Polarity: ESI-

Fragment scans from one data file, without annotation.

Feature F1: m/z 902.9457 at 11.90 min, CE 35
peak_mz	height
365.1941	6
515.7465	5
564.7450	5
639.3713	5
657.3791	11
737.3685	5
747.8453	55
748.3459	41
748.8491	11
755.3814	9
756.8506	89
757.3514	62
757.8524	12
765.8575	5
770.8787	7
779.8829	8
835.4002	6
857.3853	5
871.9269	11
872.9286	13
873.4295	8
880.9298	4
882.4357	4
884.9324	100
885.4325	99
885.9317	35
893.9380	62
894.4416	14

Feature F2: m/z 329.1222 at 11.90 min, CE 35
peak_mz	height
238.9123	18
261.0185	5
261.1343	100
262.1377	9
283.0866	6
283.1163	26

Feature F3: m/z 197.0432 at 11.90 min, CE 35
peak_mz	height
129.0556	100
130.0589	4

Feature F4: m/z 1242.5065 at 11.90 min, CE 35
peak_mz	height
1003.3935	5
1021.4048	60
1022.4079	25
1086.4048	8
1182.4740	17
1183.4749	8
1200.4836	10
1204.5581	5
1207.4760	10
1224.4956	100
1225.4960	41
1226.5426	16
1227.5437	9

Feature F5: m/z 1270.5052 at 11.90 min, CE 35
peak_mz	height
576.2507	7
581.2322	5
1007.3874	4
1027.4207	23
1028.4238	8
1031.3914	4
1049.4027	100
1050.4053	34
1067.4137	7
1210.4684	4
1229.4821	4
1252.4927	27
1253.4907	13

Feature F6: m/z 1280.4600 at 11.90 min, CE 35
peak_mz	height
1037.3785	5
1041.3491	9
1059.3584	71
1060.3621	25
1203.4235	4
1218.4509	5
1220.4271	30
1221.4286	13
1238.4344	17
1244.4316	13
1245.4288	12
1261.4407	11
1262.4467	100
1263.4453	38

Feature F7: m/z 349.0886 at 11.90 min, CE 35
peak_mz	height
218.9517	18
219.0254	5
219.8454	4
281.1005	100
282.1040	9
302.9349	5
320.9451	11

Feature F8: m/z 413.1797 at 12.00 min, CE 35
peak_mz	height
261.1343	100
262.1377	11
283.1163	5
351.0736	5

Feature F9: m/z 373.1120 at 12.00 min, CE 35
peak_mz	height
261.1343	75
262.1380	7
283.1162	100
284.1199	9
304.9136	11
318.8971	14
326.9884	6

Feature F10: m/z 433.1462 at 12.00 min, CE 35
peak_mz	height
281.1006	100
282.1041	10
386.9919	7

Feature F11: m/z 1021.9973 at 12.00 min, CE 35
peak_mz	height
744.8361	9
745.3377	7
759.8416	10
760.3423	7
875.4706	13
952.9954	10
953.4970	13
953.9976	7
968.0007	7
968.5019	6
974.9899	10
975.4915	12
978.4152	9
981.4867	8
981.9870	5
989.9930	17
990.4950	14
990.9947	7
997.9840	26
998.4807	52
998.9801	39
999.4792	17
1003.9839	6
1004.4791	6
1004.9798	11
1006.9890	100
1007.4900	97
1007.9905	43

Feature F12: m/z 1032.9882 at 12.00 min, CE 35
peak_mz	height
755.8262	5
756.3268	6
875.4746	6
963.9853	4
964.4871	6
985.9803	8
986.4837	10
1000.9870	6
1008.9744	16
1009.4740	22
1009.9734	18
1010.4725	10
1017.9800	91
1018.4808	100
1018.9814	51
1019.4819	10
1022.9810	8
1023.4834	7

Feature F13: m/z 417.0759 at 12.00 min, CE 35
peak_mz	height
129.0557	4
197.0434	35
265.0306	8
281.1006	100
282.1039	9
283.1169	5
284.9963	5
329.0347	17
349.0144	8
349.0878	22
350.0915	5
370.9962	7

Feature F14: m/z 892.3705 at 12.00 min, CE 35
peak_mz	height
857.3306	23
858.3338	6
874.3573	100
875.3581	19

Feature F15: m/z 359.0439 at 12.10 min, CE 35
peak_mz	height
228.9804	10
312.0285	6
313.0376	100
314.0409	11
315.0535	21

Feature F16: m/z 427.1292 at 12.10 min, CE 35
peak_mz	height
297.0656	7
339.1488	100
340.1522	13
355.1437	9
357.1594	21
373.1542	23

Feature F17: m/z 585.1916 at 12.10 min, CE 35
peak_mz	height
281.1007	100
282.1041	7

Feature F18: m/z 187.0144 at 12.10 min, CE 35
peak_mz	height
74.9621	39
100.9333	9
102.9489	8
125.8731	4
128.9280	4
129.0557	100
142.9437	17
159.0112	5

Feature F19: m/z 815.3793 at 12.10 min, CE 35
peak_mz	height
238.0838	6
351.1675	5
369.1782	39
480.2100	21
498.2204	78
499.2238	11
609.2515	25
625.3199	10
627.2623	100
628.2658	18
669.3100	15
769.1686	7
779.3572	5
797.3670	100
798.3697	21

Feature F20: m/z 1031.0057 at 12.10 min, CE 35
peak_mz	height
330.1418	6
440.2511	9
841.9190	4
847.4182	5
847.9198	5
856.4233	6
856.9253	5
997.9873	12
998.4883	14
998.9896	6
1003.9878	14
1004.4876	17
1004.9880	9
1006.9925	15
1007.4941	15
1007.9956	6
1012.9924	100
1013.4926	99
1013.9930	43
1014.4933	6

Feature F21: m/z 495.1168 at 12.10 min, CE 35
peak_mz	height
343.0710	40
344.0744	4
427.1282	100
428.1316	16

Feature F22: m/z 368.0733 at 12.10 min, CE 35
peak_mz	height
216.0279	100
217.0313	6
238.0100	10

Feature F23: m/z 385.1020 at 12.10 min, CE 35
peak_mz	height
248.9602	5
323.1008	18
341.1112	4
367.0906	100
368.0941	11

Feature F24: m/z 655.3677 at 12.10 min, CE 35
peak_mz	height
297.1460	14
339.2041	25
357.2145	100
358.2181	11
467.2511	49
468.2545	7
509.3093	9
527.3195	95
528.3228	18
637.3559	44
638.3590	10

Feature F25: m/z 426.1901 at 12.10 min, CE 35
peak_mz	height
125.0975	23
201.1133	100
202.1167	8
242.0799	7
315.0761	4
339.1487	47
357.1592	17
359.0435	4
367.1159	18
373.1540	17
381.0250	5

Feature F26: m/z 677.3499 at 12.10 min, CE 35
peak_mz	height
235.0705	28
297.1460	21
319.1278	17
339.2040	20
357.2145	100
358.2179	10
362.1702	5
379.1965	9
405.1757	53
406.1787	6
467.2510	65
468.2546	10
489.2331	16
527.3194	11
549.3017	13
575.2808	14
659.3378	5

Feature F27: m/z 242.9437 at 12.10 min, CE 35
peak_mz	height
174.9560	100

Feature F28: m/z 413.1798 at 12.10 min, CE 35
peak_mz	height
261.1342	100
262.1377	10
283.1152	5
345.0748	12
368.9751	5

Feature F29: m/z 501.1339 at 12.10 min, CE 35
peak_mz	height
197.0432	10
281.1007	100
282.1041	10
432.9977	4
433.1455	10

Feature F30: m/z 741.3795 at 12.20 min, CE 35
peak_mz	height
394.2097	39
395.1904	12
491.2258	13
509.2363	22
582.3253	10
609.3252	6
626.3510	81
627.3544	18
679.3365	7
697.3492	18
723.3672	100
724.3673	24

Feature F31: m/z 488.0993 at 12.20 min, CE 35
peak_mz	height
312.0300	23
313.0347	4
314.0455	4
358.0354	92
359.0409	22
420.8408	4
441.9881	20
442.0927	100
442.9935	15
443.0956	16

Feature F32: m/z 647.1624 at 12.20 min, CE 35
peak_mz	height
255.0916	5
343.0710	59
344.0743	4
427.1283	62
428.1318	7
495.1156	54
496.1191	6
579.1730	100
580.1761	14
601.0543	11
601.1545	26

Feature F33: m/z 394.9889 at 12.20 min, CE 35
peak_mz	height
174.9557	5
259.0134	20
326.9029	7
327.0007	100
328.0045	8
348.9085	5
348.9826	8

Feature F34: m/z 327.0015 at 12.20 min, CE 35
peak_mz	height
259.0135	100
260.0168	6
281.0879	7

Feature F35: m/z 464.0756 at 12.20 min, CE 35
peak_mz	height
312.0298	100
313.0330	13
417.8315	6
419.8471	15
420.8465	4

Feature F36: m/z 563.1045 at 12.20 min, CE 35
peak_mz	height
259.0143	9
343.0713	37
411.0587	24
427.1286	13
495.1159	100
496.1190	12
517.0978	18

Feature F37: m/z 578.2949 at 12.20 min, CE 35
peak_mz	height
560.2829	100
561.2858	23

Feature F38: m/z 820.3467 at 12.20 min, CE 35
peak_mz	height
728.2882	6
802.3357	100
803.3395	32

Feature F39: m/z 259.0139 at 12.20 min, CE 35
peak_mz	height
146.9611	100
213.0080	23
231.0186	5

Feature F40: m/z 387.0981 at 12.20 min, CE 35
peak_mz	height
257.0345	100
258.0379	7
275.0450	53
299.1177	5

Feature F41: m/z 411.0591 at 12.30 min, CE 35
peak_mz	height
259.0135	10
343.0708	100
344.0743	11

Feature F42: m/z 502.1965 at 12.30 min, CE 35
peak_mz	height
350.1507	100
351.1540	17
372.1326	17

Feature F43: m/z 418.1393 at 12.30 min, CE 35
peak_mz	height
350.1508	100
351.1540	18
372.1326	27
373.1359	5

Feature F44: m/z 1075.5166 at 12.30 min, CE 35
peak_mz	height
901.4047	5
983.4565	5
1039.4948	7
1057.5048	100
1058.5081	38

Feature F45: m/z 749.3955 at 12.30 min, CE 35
peak_mz	height
612.8330	10
613.3346	9
634.8461	43
635.3474	29
635.8488	8
661.8452	5
683.8461	18
684.3474	11
718.3751	50
718.8764	40
719.3777	15
727.3806	10
727.8817	6
731.3830	14
731.8845	10
740.3882	100
740.8890	60
741.3905	11

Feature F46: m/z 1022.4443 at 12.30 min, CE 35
peak_mz	height
818.3668	7
846.3639	16
872.3809	4
890.3891	21
891.3912	5
934.3908	8
942.3934	9
943.3851	7
947.4122	4
960.4057	57
961.4054	20
978.4158	93
979.4185	27
986.4222	14
987.4100	10
1004.4317	100
1005.4303	28

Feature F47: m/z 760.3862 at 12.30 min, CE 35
peak_mz	height
608.8179	9
609.3198	5
623.8244	6
672.8239	12
673.3262	8
694.8369	9
729.3658	40
729.8676	34
730.3688	12
738.3711	100
738.8727	63
739.3743	21
751.3792	25
751.8798	11

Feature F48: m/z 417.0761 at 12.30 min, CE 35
peak_mz	height
129.0561	7
197.0433	35
265.0308	5
281.1007	100
282.1041	10
329.0351	22
348.9410	4
349.0140	8
349.0882	19
349.9164	4
363.0404	7
370.9186	6
370.9949	4

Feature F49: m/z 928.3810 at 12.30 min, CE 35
peak_mz	height
787.8184	23
788.3195	16
788.8210	9
795.8505	15
796.3504	12
797.3284	4
804.8546	26
805.3557	19
805.8548	8
844.8482	5
845.3506	5
853.8544	14
854.3572	10
901.3680	9
901.8661	6
910.3699	100
910.8712	85
911.3727	38
919.3743	12

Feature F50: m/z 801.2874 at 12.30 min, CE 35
peak_mz	height
284.0339	6
434.0765	4
452.0869	100
453.0898	13
462.1068	7
470.0978	8
497.1448	5
506.0966	9
523.1241	15
541.1332	12
587.1905	5
638.1989	14
639.2024	11
644.2122	22
645.2152	8
684.2083	5
709.2242	12
710.2266	14
756.2884	9
757.2930	22
758.2956	5
783.2743	16
784.2650	11

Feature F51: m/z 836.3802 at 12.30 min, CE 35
peak_mz	height
660.2993	18
661.2998	7
704.3252	38
705.3300	12
730.3174	8
748.3268	7
774.3423	41
775.3429	15
792.3524	58
793.3558	15
818.3676	100
819.3666	31
